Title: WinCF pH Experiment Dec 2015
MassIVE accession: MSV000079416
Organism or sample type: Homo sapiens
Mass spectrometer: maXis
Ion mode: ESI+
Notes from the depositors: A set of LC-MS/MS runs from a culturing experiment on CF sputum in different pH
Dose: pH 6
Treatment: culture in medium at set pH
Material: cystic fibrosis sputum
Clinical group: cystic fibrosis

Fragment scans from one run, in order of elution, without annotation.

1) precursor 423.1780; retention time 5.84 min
118.0868  9;
142.9368  100;
151.1465  10;
165.1272  9;
166.1325  9;
175.0872  9;
177.0894  11;
185.0686  9;
199.0644  11;
208.1665  9;
229.1669  10;
248.1014  16;
253.1777  11;
311.0735  10;
320.2172  9;
324.1494  9;
331.2277  9;
341.2408  10

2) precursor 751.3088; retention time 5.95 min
125.0028  9;
177.1108  8;
184.0719  8;
244.2590  19;
281.1348  9;
321.2323  11;
337.0997  19;
338.1112  9;
339.2817  8;
356.2083  8;
364.2865  8;
436.1445  8;
437.1906  100;
437.8650  10;
438.1993  22;
439.1996  10;
607.5295  8;
724.7670  8

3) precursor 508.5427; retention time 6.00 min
95.0877  15;
98.9842  14;
119.0802  15;
184.0705  14;
221.1873  16;
240.0083  15;
283.9577  12;
303.0509  12;
303.1859  13;
308.2188  13;
325.2738  20;
336.3082  15;
337.2034  12;
352.3423  17;
356.2225  12;
371.2123  12;
437.1779  15;
508.5417  100

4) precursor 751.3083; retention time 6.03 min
97.0909  4;
164.9177  7;
184.0720  9;
204.0853  5;
264.2371  4;
335.2120  5;
337.0994  15;
337.2862  5;
339.2459  5;
364.2897  5;
437.1926  100;
438.1928  24;
439.1930  8;
440.2178  4;
451.1121  4;
453.1892  11;
619.2511  5;
677.1003  5

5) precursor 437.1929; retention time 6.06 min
103.0579  3;
110.0688  4;
119.0854  4;
120.0716  3;
136.0834  3;
153.0294  3;
185.0929  2;
186.0108  2;
195.0988  3;
201.0833  2;
213.0100  2;
218.0178  3;
227.0802  2;
230.2033  2;
303.1188  10;
304.1230  3;
381.2882  2;
437.1912  100

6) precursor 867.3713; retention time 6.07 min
159.0934  2;
201.1227  2;
215.9154  2;
294.2123  2;
365.3795  2;
417.9787  2;
437.1944  5;
450.4200  2;
452.3078  3;
453.1655  100;
454.1709  25;
454.3026  2;
455.1682  19;
456.1660  4;
456.8641  2;
457.2466  2;
594.4583  2;
808.6044  2

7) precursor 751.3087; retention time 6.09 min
170.0733  3;
184.0719  14;
193.0826  3;
204.0824  3;
265.2754  4;
335.2188  3;
337.1013  8;
337.2351  5;
437.1927  100;
437.2549  3;
438.1948  23;
439.1919  4;
453.1452  3;
453.1847  4;
455.1830  3;
485.4040  3;
546.2990  3;
585.3329  4

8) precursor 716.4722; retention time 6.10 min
119.0840  13;
184.0715  28;
252.2637  12;
282.2760  49;
283.2805  32;
286.2774  13;
300.2859  19;
301.2854  14;
302.2655  100;
302.3013  25;
302.3422  15;
303.2714  40;
346.7602  14;
371.0058  15;
437.1923  60;
438.1937  25;
454.9583  18;
529.9883  13

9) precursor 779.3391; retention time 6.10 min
112.0400  11;
205.0918  14;
211.1485  13;
217.0063  13;
263.2266  14;
313.2265  12;
359.2081  11;
365.1350  43;
366.1400  11;
366.3300  11;
409.4874  18;
437.1911  100;
438.1934  54;
460.9651  12;
557.0427  12;
602.4873  13;
631.3654  14;
704.4294  12

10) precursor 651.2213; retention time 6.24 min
124.0489  8;
160.0578  6;
195.1100  7;
235.1613  6;
267.1406  7;
335.2181  16;
337.1049  100;
338.1044  32;
339.1693  7;
351.2412  7;
367.1565  7;
369.1934  6;
428.2466  8;
437.1922  9;
438.1975  8;
493.2406  7;
518.3005  8;
584.4152  6

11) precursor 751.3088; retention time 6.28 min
164.1043  2;
184.0688  4;
184.0936  3;
212.1289  3;
240.1379  3;
335.2155  3;
337.1036  53;
338.1059  21;
339.1120  5;
365.1288  3;
437.1924  100;
438.1954  34;
439.1982  2;
440.2845  3;
452.2106  2;
606.5883  2;
665.9476  3;
710.3971  2

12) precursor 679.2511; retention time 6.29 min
104.1059  7;
133.0804  6;
134.0163  6;
164.9202  6;
167.0357  6;
184.0728  8;
239.0855  6;
291.2364  6;
292.3162  6;
328.7576  6;
337.1020  84;
338.1041  19;
365.1340  100;
366.1349  23;
367.1448  11;
401.1350  8;
437.1913  6;
463.2943  6

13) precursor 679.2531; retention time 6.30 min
121.0976  10;
123.0369  9;
184.0685  17;
199.1150  9;
263.2332  10;
337.1028  76;
338.1081  37;
358.3272  9;
361.2231  9;
363.1677  11;
365.1334  100;
365.2632  9;
366.1388  18;
380.1325  10;
392.3372  10;
426.1962  13;
440.8773  10;
479.2007  9

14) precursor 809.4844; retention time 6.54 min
118.0826  11;
159.0334  11;
184.0710  100;
185.0762  11;
186.0788  9;
207.9967  25;
222.1823  8;
271.1586  9;
314.2797  8;
337.2743  9;
355.2146  9;
395.2743  17;
437.1970  28;
440.9360  9;
480.2965  10;
550.5271  8;
551.5281  10;
749.5994  9

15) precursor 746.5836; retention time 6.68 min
91.9640  6;
104.1091  7;
115.0372  6;
178.1147  6;
184.0717  100;
185.0753  13;
216.0849  6;
242.1507  7;
322.2482  7;
390.7597  8;
406.1916  6;
453.2852  7;
474.1659  6;
474.2438  6;
601.5463  7;
605.5524  24;
642.4379  6;
743.1415  6

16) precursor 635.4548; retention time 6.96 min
131.0732  12;
136.0761  11;
177.1118  10;
247.2071  10;
280.8411  10;
291.2316  13;
317.2060  14;
337.2038  16;
340.1949  10;
355.2135  52;
356.2161  17;
357.2189  13;
365.1335  100;
365.1924  10;
366.1426  33;
373.2226  11;
393.0766  19;
582.2610  10

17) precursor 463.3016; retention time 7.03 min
98.9903  7;
115.0543  9;
121.0845  7;
124.0866  7;
184.0814  7;
193.0828  7;
200.1297  8;
207.1012  8;
240.1043  13;
254.2039  9;
292.3005  8;
293.1464  8;
294.1650  9;
294.3095  7;
331.6551  8;
337.1560  9;
393.1950  11;
463.3018  100

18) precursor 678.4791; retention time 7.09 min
131.0705  19;
133.0864  100;
147.0777  18;
163.1560  14;
165.0926  16;
177.1099  73;
184.0723  46;
209.1146  20;
222.1455  16;
247.2020  15;
248.2077  14;
273.2200  18;
289.2501  16;
291.2283  52;
292.2316  16;
301.1381  15;
323.1768  14;
335.2556  23

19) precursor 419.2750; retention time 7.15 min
105.0716  7;
127.1521  7;
140.0679  8;
149.0308  9;
179.1190  9;
183.0271  7;
184.0726  11;
195.9411  9;
256.0008  9;
273.1984  7;
277.7317  9;
292.1532  9;
299.1225  7;
331.2097  7;
339.2147  11;
344.2514  8;
375.2238  10;
419.2756  100

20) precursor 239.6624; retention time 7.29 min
107.0964  22;
111.9664  21;
113.9616  26;
114.9668  23;
143.0536  26;
153.1326  21;
154.1132  21;
162.1013  22;
165.0998  22;
165.1271  21;
173.1299  84;
174.0995  21;
175.1004  24;
176.0487  27;
183.0955  20;
185.1305  21;
204.1165  97;
218.1343  100

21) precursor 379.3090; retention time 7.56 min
125.0005  23;
151.0465  15;
182.0952  11;
184.0716  28;
237.0154  10;
264.2654  25;
264.2955  15;
276.7058  13;
291.1111  10;
295.2092  11;
297.2209  10;
299.1880  11;
311.1790  16;
312.2179  12;
343.2270  10;
358.2446  10;
360.2718  12;
379.3090  100

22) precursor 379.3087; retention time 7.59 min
108.0552  7;
113.0629  7;
184.0720  26;
195.0933  7;
207.1726  8;
220.1128  7;
235.1490  7;
235.1795  8;
236.1866  8;
243.1664  7;
264.2664  14;
295.1578  8;
313.2214  8;
332.3141  7;
337.1988  8;
357.1466  7;
377.3586  8;
379.3106  100

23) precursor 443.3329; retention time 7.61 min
98.0175  12;
104.1058  9;
118.0874  11;
141.1293  9;
142.9393  10;
159.0206  9;
168.1138  10;
180.9630  12;
198.9605  10;
219.0021  9;
227.1190  9;
260.1008  11;
264.2760  12;
293.1799  9;
296.2936  15;
297.2947  10;
339.2155  10;
443.3325  100

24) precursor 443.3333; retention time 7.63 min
95.0896  10;
112.1125  23;
125.0558  13;
137.1292  11;
161.1281  13;
162.9467  11;
163.0135  10;
166.0401  11;
171.0596  10;
184.0707  17;
233.1440  11;
240.0236  10;
267.1628  12;
286.6943  12;
365.2726  10;
440.3924  11;
441.2898  11;
443.3331  100

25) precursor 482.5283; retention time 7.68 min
112.9930  12;
133.0881  10;
186.0622  10;
213.0708  10;
238.9101  10;
254.2809  29;
255.1837  12;
255.2816  11;
258.2750  17;
291.2090  11;
341.3061  25;
379.3620  16;
415.2192  11;
464.5128  12;
465.3492  33;
465.5221  15;
466.3433  11;
482.5281  100

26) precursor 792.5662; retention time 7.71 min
104.1119  2;
121.1040  3;
184.0721  100;
185.0746  16;
186.0715  3;
247.2378  3;
281.2976  3;
293.1357  2;
339.2870  4;
341.3047  5;
352.2862  4;
354.2895  2;
508.5427  3;
605.5500  26;
606.5543  24;
607.5609  4;
651.5318  2;
734.5225  3

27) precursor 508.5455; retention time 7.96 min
97.0987  11;
118.0846  10;
136.9315  12;
162.9451  11;
184.0746  20;
254.2864  12;
258.2758  11;
287.3109  12;
319.1934  11;
334.3136  11;
357.7401  11;
370.3474  11;
415.2803  11;
415.3370  11;
451.3316  15;
484.2703  11;
506.3637  12;
508.5410  100

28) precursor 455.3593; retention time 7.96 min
116.0349  28;
122.0949  27;
144.0769  33;
157.0888  26;
168.0794  25;
170.0577  24;
174.1462  86;
184.0729  41;
240.1501  26;
245.0951  25;
264.2683  37;
321.2155  26;
382.3457  85;
392.3258  29;
396.3313  25;
438.3377  100;
439.3337  51;
453.4098  27

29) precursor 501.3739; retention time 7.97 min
125.1338  9;
129.0848  7;
145.1008  7;
155.0053  8;
155.1440  7;
176.0143  7;
184.0854  8;
197.0779  8;
215.1361  7;
233.0744  7;
254.2857  14;
276.1997  9;
303.2311  8;
359.2872  8;
368.2539  9;
395.4023  7;
499.4893  9;
501.3757  100

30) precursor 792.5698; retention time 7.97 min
125.0005  2;
184.0719  100;
185.0760  14;
186.0754  5;
231.1210  2;
247.2410  3;
339.2938  6;
341.3053  2;
352.2781  6;
353.2874  2;
421.2629  2;
605.5474  27;
606.5523  14;
607.5598  3;
651.5378  2;
735.5154  2;
789.6252  2;
790.6329  2

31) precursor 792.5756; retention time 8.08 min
124.9987  4;
184.0710  100;
185.0739  10;
186.0741  3;
265.2529  2;
339.2892  2;
341.3035  4;
352.2784  3;
508.5396  2;
508.5805  2;
605.5497  27;
606.5530  19;
607.5519  4;
651.5333  4;
653.5308  3;
789.6239  3;
790.6219  3;
792.5670  3

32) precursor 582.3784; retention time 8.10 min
106.0486  30;
109.0991  15;
123.1208  15;
149.1298  14;
155.0091  27;
173.0175  19;
196.0357  19;
207.0524  13;
248.1422  14;
250.1818  15;
252.1509  14;
271.3188  13;
273.0604  13;
286.3083  30;
301.1786  13;
397.3662  100;
398.3657  17;
399.3740  14

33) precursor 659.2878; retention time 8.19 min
128.0842  11;
184.0741  15;
186.0816  12;
237.9989  11;
264.2660  28;
267.1187  37;
319.1966  10;
323.1837  37;
335.2452  10;
337.2042  22;
365.3001  11;
372.2748  13;
415.1670  22;
433.1846  13;
471.2298  26;
520.5015  16;
583.2468  11;
659.2867  100

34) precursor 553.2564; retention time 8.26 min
119.0854  9;
120.0920  11;
121.0933  10;
123.1163  12;
139.1153  10;
182.1998  11;
184.0775  9;
264.2632  9;
265.2724  9;
277.1722  9;
286.3044  9;
323.1804  11;
368.3765  9;
409.3669  13;
417.3128  9;
504.3488  11;
536.5627  12;
553.2540  100

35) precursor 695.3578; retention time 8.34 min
149.0886  11;
169.0614  12;
184.0726  79;
185.0739  20;
186.0770  22;
337.2804  12;
341.1347  12;
525.1752  15;
551.5037  22;
552.5483  14;
581.2444  95;
582.2429  36;
583.2579  19;
637.3047  100;
638.3094  50;
639.3078  13;
659.2836  35;
693.5247  20

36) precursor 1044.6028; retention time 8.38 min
180.1394  14;
220.1689  20;
221.1719  100;
222.1798  24;
250.1757  81;
266.1717  50;
334.3079  12;
362.3050  30;
405.3019  15;
408.3060  47;
409.3137  12;
411.4046  12;
536.5163  15;
617.5557  13;
659.2777  19;
660.2838  14;
660.3143  17;
757.5771  12

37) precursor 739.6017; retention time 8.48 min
166.1380  5;
172.1226  5;
184.0716  100;
185.0752  22;
186.0769  12;
306.3031  5;
355.1775  4;
379.7650  5;
381.2946  59;
382.2989  18;
558.4821  7;
599.5051  8;
600.5452  4;
680.5030  5;
682.4822  6;
683.4967  9;
735.5734  5;
736.5948  6

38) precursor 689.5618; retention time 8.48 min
125.0021  6;
130.1239  7;
184.0726  100;
185.0753  11;
192.1312  7;
205.0894  6;
211.1259  6;
250.1688  6;
307.2243  6;
332.2516  9;
334.2671  6;
381.2890  7;
423.2593  6;
533.4688  6;
545.4429  6;
550.5180  6;
551.5223  7;
687.4332  6

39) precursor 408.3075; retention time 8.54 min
108.0403  26;
124.9993  16;
136.0736  25;
137.0799  18;
150.0887  27;
164.1037  27;
165.1074  14;
178.1182  67;
184.0707  67;
192.1356  20;
206.1487  28;
221.1758  22;
222.1805  18;
250.1752  100;
251.1772  24;
257.0453  11;
264.2657  24;
266.1709  25

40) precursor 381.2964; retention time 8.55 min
109.1033  64;
114.0904  52;
114.1265  50;
126.0942  45;
130.1555  50;
147.0446  56;
168.0419  50;
184.0733  49;
186.2199  82;
190.1522  45;
235.2376  46;
236.1562  60;
238.1307  45;
279.2136  60;
295.1955  73;
331.2063  100;
336.3599  50;
362.3803  48

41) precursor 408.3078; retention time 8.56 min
94.0286  14;
108.0426  29;
124.9994  16;
136.0694  16;
137.0799  18;
150.0869  24;
164.1031  36;
165.1077  22;
178.1178  24;
179.1234  15;
184.0727  50;
192.1324  24;
206.1068  12;
206.1503  33;
221.1719  15;
250.1765  100;
264.2644  35;
266.1674  26

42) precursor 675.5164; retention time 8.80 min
125.0012  12;
133.0624  15;
149.0401  13;
150.1366  14;
177.0931  13;
184.0706  100;
222.1942  14;
238.1338  13;
265.2466  21;
305.2426  14;
319.2187  13;
321.2282  19;
322.2556  16;
423.3898  13;
618.3865  14;
673.4910  14;
673.6480  12;
675.5129  79

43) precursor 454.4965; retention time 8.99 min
138.0929  10;
149.1326  10;
168.0783  11;
183.1002  10;
184.0699  12;
189.1670  11;
227.2613  11;
230.2470  18;
243.1764  10;
254.2843  27;
255.2323  15;
258.2784  16;
340.3280  10;
406.3226  15;
435.3195  10;
436.4859  11;
437.4973  11;
454.4998  100

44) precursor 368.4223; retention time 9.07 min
93.0751  10;
101.0600  7;
123.1143  7;
128.1091  8;
135.1143  7;
146.1038  7;
161.1287  8;
184.0694  8;
185.0717  8;
187.0593  7;
193.1577  7;
213.1108  8;
231.1126  7;
242.1945  8;
327.2284  7;
339.3420  8;
352.3581  7;
368.4233  100

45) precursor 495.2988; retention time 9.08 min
132.0994  8;
135.1165  10;
153.1255  10;
189.1231  9;
195.0798  9;
220.1692  9;
226.0633  8;
254.2478  14;
270.2464  8;
272.2567  12;
362.1916  17;
434.3739  8;
437.3414  15;
450.3071  8;
492.3992  25;
492.5484  8;
493.4085  29;
495.3019  100

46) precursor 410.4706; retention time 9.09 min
126.0050  6;
149.0305  9;
159.0235  8;
161.0353  6;
167.1542  8;
176.1651  7;
184.0715  17;
186.2276  6;
209.0772  7;
214.2554  8;
229.1554  6;
238.9508  6;
242.2822  13;
264.2663  16;
299.2812  7;
351.2323  7;
368.2663  8;
410.4711  100

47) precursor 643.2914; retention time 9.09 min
167.0874  15;
181.1550  14;
184.0697  15;
259.2303  13;
272.0894  12;
286.3050  12;
305.2048  13;
336.3311  16;
351.2994  11;
356.2974  12;
361.3068  11;
371.2518  13;
429.4328  15;
460.3006  16;
502.3871  11;
599.5548  12;
641.3461  14;
643.2897  100

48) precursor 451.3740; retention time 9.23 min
97.0109  19;
145.0988  18;
151.1445  21;
182.1868  18;
198.2216  20;
208.1844  17;
209.1492  17;
226.2518  58;
230.2703  18;
254.2841  100;
258.2791  28;
282.3264  21;
293.1946  16;
295.1790  17;
323.1632  16;
378.3875  18;
408.4716  22;
436.4833  27

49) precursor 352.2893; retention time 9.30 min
113.0925  3;
125.0024  7;
131.0847  3;
149.1686  4;
166.0614  3;
175.1137  5;
184.0714  100;
185.0754  8;
208.1982  3;
224.1720  4;
230.1582  4;
247.2381  3;
256.2607  7;
264.2661  76;
265.2682  17;
266.2738  6;
295.3082  4;
333.1482  3

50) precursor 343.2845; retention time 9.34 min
109.1035  16;
163.1461  14;
177.1613  12;
184.0705  100;
186.0900  12;
240.2308  13;
255.2862  12;
257.2657  12;
264.2634  56;
275.1971  11;
284.2852  12;
286.3080  13;
287.3150  13;
295.1345  12;
297.2077  11;
298.2864  11;
301.1413  11;
341.2612  22

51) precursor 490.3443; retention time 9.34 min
105.0689  10;
106.0542  15;
184.0735  13;
233.1904  10;
291.2982  10;
305.1270  27;
306.1224  10;
361.1924  100;
362.2001  19;
362.3809  10;
375.2093  10;
391.3384  12;
417.2529  44;
431.3507  10;
433.3348  10;
465.3130  10;
473.3097  13;
488.4365  11

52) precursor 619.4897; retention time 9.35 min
107.0864  17;
159.0774  20;
213.1622  26;
215.1439  22;
223.0495  75;
241.0651  26;
271.2028  36;
279.1149  37;
280.1154  20;
335.1773  35;
425.3602  17;
433.1511  17;
453.1241  65;
509.1841  100;
565.2419  40;
599.5186  18;
617.5093  18;
619.4886  36

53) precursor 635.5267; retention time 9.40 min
111.0954  35;
121.1044  38;
133.0931  37;
159.0737  32;
165.1222  33;
213.1759  32;
214.1901  32;
271.2092  33;
285.2397  33;
335.1722  100;
339.2834  52;
509.1881  52;
510.2059  41;
519.4863  42;
565.2451  50;
573.4108  33;
618.5478  31;
621.3166  43

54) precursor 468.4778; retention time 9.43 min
91.0553  14;
107.0864  12;
109.1035  17;
111.1143  18;
226.2513  100;
227.2543  12;
244.2594  23;
245.2670  13;
254.2826  20;
255.2829  26;
269.2458  45;
272.2915  26;
326.3006  35;
348.3251  14;
361.3108  14;
368.3542  16;
427.2812  14;
466.5305  23

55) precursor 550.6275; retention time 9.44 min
97.1009  12;
117.0697  11;
151.1127  12;
162.9989  13;
165.0918  12;
185.1224  13;
203.1384  14;
254.2472  13;
258.2487  11;
264.2669  17;
265.2737  11;
266.2418  13;
284.2948  18;
341.1719  12;
508.5528  16;
547.4395  20;
548.4100  12;
550.6276  100

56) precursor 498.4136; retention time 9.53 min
107.0450  13;
118.0868  13;
132.1073  12;
135.1140  20;
189.1173  13;
197.1925  15;
242.2775  14;
244.2603  12;
254.2423  100;
254.2836  14;
255.2509  17;
271.8626  12;
272.2628  24;
272.2932  23;
383.3562  15;
424.3922  13;
495.5681  25;
496.5722  16

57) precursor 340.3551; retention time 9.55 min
96.0926  7;
107.0574  6;
109.0659  8;
114.0904  9;
124.9993  6;
127.1141  6;
128.1066  8;
130.1237  7;
144.1394  6;
146.0627  6;
184.0694  5;
219.2085  6;
254.1119  5;
284.2893  12;
285.2947  6;
286.2910  7;
298.3151  7;
340.3543  100

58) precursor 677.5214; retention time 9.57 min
108.0572  5;
138.0551  5;
149.0569  5;
166.0941  5;
167.0999  5;
271.2238  5;
321.2422  9;
339.1142  5;
368.2526  5;
377.2632  5;
536.5013  100;
537.5024  30;
538.5123  17;
539.5273  6;
616.5681  5;
665.6348  6;
674.4924  5;
675.5184  47

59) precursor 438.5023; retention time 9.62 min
112.1076  5;
123.0790  4;
123.1165  4;
132.0996  5;
142.1598  6;
184.0723  4;
193.1907  4;
211.2010  4;
214.2556  11;
228.2654  4;
238.1463  4;
242.2768  4;
272.2894  4;
344.3109  4;
349.3570  4;
394.3168  4;
436.4900  8;
438.5024  100

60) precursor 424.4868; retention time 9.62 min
123.1165  11;
130.0672  8;
172.1669  8;
175.1428  12;
184.0694  8;
185.1284  8;
193.1935  10;
214.2598  9;
228.2684  8;
229.2697  10;
247.2384  10;
248.2428  10;
250.2262  8;
327.1490  8;
364.1766  11;
369.3237  12;
422.3763  13;
424.4853  100
